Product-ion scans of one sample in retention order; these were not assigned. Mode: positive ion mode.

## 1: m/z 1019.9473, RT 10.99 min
{1019.949, 100%} {369.352, 48%} {937.821, 12%} {737.702, 4%}

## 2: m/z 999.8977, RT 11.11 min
{999.910, 100%} {702.635, 7%} {914.829, 7%} {59.066, 6%} {704.692, 5%} {701.661, 5%} {982.874, 4%} {701.629, 4%} {919.696, 1%} {602.522, 1%}

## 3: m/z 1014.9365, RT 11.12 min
{100.113, 100%}

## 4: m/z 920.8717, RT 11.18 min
{920.863, 100%} {647.601, 16%} {621.567, 9%} {577.519, 8%} {619.567, 7%} {621.591, 6%} {605.546, 5%} {607.578, 4%} {563.484, 4%} {591.550, 3%} {563.503, 3%} {549.495, 3%} {675.621, 2%} {649.604, 2%} {579.528, 2%} {579.538, 2%} {677.628, 2%} {575.508, 2%} {661.618, 1%} {619.594, 1%}

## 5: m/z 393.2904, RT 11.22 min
{149.020, 100%} {150.028, 70%} {151.026, 55%} {281.180, 39%} {315.929, 26%} {332.950, 21%} {314.941, 20%} {286.983, 19%} {332.980, 17%} {280.161, 5%}

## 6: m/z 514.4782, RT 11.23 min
{514.484, 100%} {88.114, 92%} {329.206, 46%} {413.254, 13%}

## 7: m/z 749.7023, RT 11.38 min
{749.712, 100%} {369.362, 7%} {303.247, 3%} {257.238, 2%} {651.548, 2%}

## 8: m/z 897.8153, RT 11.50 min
{897.808, 100%} {880.762, 37%} {810.596, 11%} {600.487, 8%}

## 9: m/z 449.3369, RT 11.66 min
{449.340, 100%} {59.064, 26%} {379.916, 16%} {310.969, 12%} {371.925, 9%} {284.972, 6%}

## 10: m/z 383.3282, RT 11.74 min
{383.329, 100%} {322.976, 7%} {365.316, 3%} {323.223, 2%} {323.008, 2%} {301.030, 2%} {164.074, 2%} {157.099, 2%} {322.990, 2%} {301.207, 1%} {301.139, 1%} {278.966, 1%} {144.928, 1%} {88.113, 1%} {263.932, 1%} {164.990, 1%}

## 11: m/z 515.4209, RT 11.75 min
{437.208, 100%} {455.236, 37%} {455.217, 31%} {414.270, 18%} {353.189, 16%} {102.128, 12%} {88.114, 11%} {143.015, 10%} {125.107, 6%}

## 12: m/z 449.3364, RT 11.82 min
{449.337, 100%} {59.062, 14%} {388.977, 4%} {320.198, 4%} {102.131, 3%} {128.956, 2%}

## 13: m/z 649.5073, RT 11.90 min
{562.402, 100%} {88.112, 6%}

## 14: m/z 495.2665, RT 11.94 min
{413.265, 100%} {495.272, 19%} {301.144, 4%}

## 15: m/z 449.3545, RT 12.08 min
{59.062, 100%}

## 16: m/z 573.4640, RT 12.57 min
{573.466, 100%} {59.063, 6%}

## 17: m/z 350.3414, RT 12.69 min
{350.344, 100%} {315.928, 8%} {332.949, 7%} {98.984, 7%} {333.004, 6%} {297.915, 5%} {88.113, 4%} {332.968, 3%} {255.901, 3%}

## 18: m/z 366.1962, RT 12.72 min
{279.092, 100%} {88.114, 49%} {296.915, 14%}

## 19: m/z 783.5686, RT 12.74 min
{783.572, 100%} {184.072, 12%} {600.494, 5%} {185.070, 1%} {413.253, 1%} {393.304, 1%} {723.288, 1%}

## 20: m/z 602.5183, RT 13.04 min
{602.519, 100%} {88.113, 25%} {212.116, 18%} {212.133, 8%}

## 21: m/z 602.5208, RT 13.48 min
{88.113, 100%} {212.120, 73%} {133.084, 35%}

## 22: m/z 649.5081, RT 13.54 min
{562.404, 100%} {649.503, 31%} {88.115, 8%}

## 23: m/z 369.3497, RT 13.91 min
{369.351, 100%} {282.181, 5%} {88.115, 4%}

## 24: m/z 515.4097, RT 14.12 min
{455.229, 100%} {329.212, 32%} {143.016, 28%} {437.204, 25%} {88.113, 17%}

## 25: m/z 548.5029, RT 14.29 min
{548.505, 100%} {475.416, 80%} {419.356, 57%} {489.255, 28%} {149.060, 15%} {531.487, 14%} {317.114, 11%} {107.049, 10%} {88.115, 10%} {401.214, 6%} {167.070, 6%}

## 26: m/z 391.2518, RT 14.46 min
{149.024, 100%} {167.034, 22%} {279.160, 19%} {261.149, 5%} {113.133, 5%}

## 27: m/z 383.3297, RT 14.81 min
{383.331, 100%} {322.935, 8%} {322.998, 7%} {338.994, 4%} {322.981, 3%} {301.219, 3%}

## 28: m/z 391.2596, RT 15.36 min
{149.024, 100%} {167.034, 25%} {279.160, 20%} {261.148, 6%} {113.133, 6%}

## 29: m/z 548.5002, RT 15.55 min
{548.506, 100%} {475.415, 91%} {419.355, 81%} {489.250, 52%} {149.059, 27%} {107.048, 20%} {102.127, 16%} {88.114, 11%} {273.168, 10%} {531.464, 9%} {167.070, 8%} {488.229, 4%}

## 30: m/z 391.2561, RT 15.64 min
{149.024, 100%} {167.034, 21%} {279.161, 17%} {261.150, 7%} {113.133, 4%}

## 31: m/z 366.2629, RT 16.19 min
{279.096, 100%} {88.113, 34%} {201.043, 11%} {366.259, 5%}

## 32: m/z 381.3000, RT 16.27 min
{260.954, 100%} {320.936, 100%} {238.929, 32%} {220.913, 25%} {362.991, 8%} {102.131, 4%}

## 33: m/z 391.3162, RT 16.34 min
{149.024, 100%} {167.034, 18%} {279.160, 14%}

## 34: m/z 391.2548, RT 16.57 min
{149.024, 100%} {167.034, 21%} {279.160, 19%} {261.149, 5%} {113.133, 5%}

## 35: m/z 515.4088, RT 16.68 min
{515.416, 100%} {88.112, 11%} {329.211, 11%} {102.132, 4%}

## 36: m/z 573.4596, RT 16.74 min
{573.464, 100%} {59.061, 4%}

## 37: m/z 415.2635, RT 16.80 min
{354.943, 100%} {256.968, 64%} {88.111, 33%} {379.918, 26%} {89.117, 17%} {102.128, 13%}

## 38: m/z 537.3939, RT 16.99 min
{537.395, 100%} {282.049, 9%} {504.104, 2%} {281.047, 2%}

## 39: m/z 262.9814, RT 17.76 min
{262.979, 100%} {203.112, 62%} {143.056, 30%} {203.078, 22%} {104.993, 22%} {132.140, 22%} {143.019, 11%} {101.011, 6%} {180.980, 5%}

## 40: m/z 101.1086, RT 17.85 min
{101.109, 100%} {59.063, 25%} {84.090, 19%} {56.061, 13%} {55.057, 8%} {83.088, 3%}

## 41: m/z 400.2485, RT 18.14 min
{339.974, 100%} {88.114, 37%} {338.966, 28%} {256.961, 21%} {256.975, 14%} {98.978, 4%}

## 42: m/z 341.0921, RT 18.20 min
{229.037, 100%} {165.075, 85%} {280.970, 83%} {265.057, 81%} {256.963, 79%} {228.100, 75%} {280.988, 55%} {220.940, 49%} {174.976, 44%} {143.145, 20%}

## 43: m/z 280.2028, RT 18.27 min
{160.035, 100%} {98.975, 79%} {220.061, 69%} {159.031, 51%} {220.088, 40%} {158.995, 34%} {160.002, 17%} {202.052, 17%} {159.003, 16%} {99.980, 16%} {219.094, 15%} {280.206, 13%} {201.046, 13%} {159.990, 10%} {238.152, 4%}

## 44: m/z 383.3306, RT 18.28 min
{322.992, 100%} {383.335, 47%} {172.984, 29%} {130.935, 25%} {256.974, 15%} {339.018, 13%} {234.984, 13%} {112.923, 10%} {174.923, 10%} {180.978, 9%} {202.974, 7%} {278.957, 7%} {218.918, 7%} {218.951, 7%} {198.964, 6%} {262.936, 5%} {262.953, 5%} {244.925, 5%} {198.955, 5%}

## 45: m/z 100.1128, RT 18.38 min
{55.058, 100%} {83.088, 84%} {100.115, 71%} {53.042, 4%}

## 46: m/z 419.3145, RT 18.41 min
{358.955, 100%} {256.967, 59%} {216.945, 22%} {375.016, 19%} {254.961, 16%} {236.949, 12%} {293.165, 4%} {272.948, 4%}

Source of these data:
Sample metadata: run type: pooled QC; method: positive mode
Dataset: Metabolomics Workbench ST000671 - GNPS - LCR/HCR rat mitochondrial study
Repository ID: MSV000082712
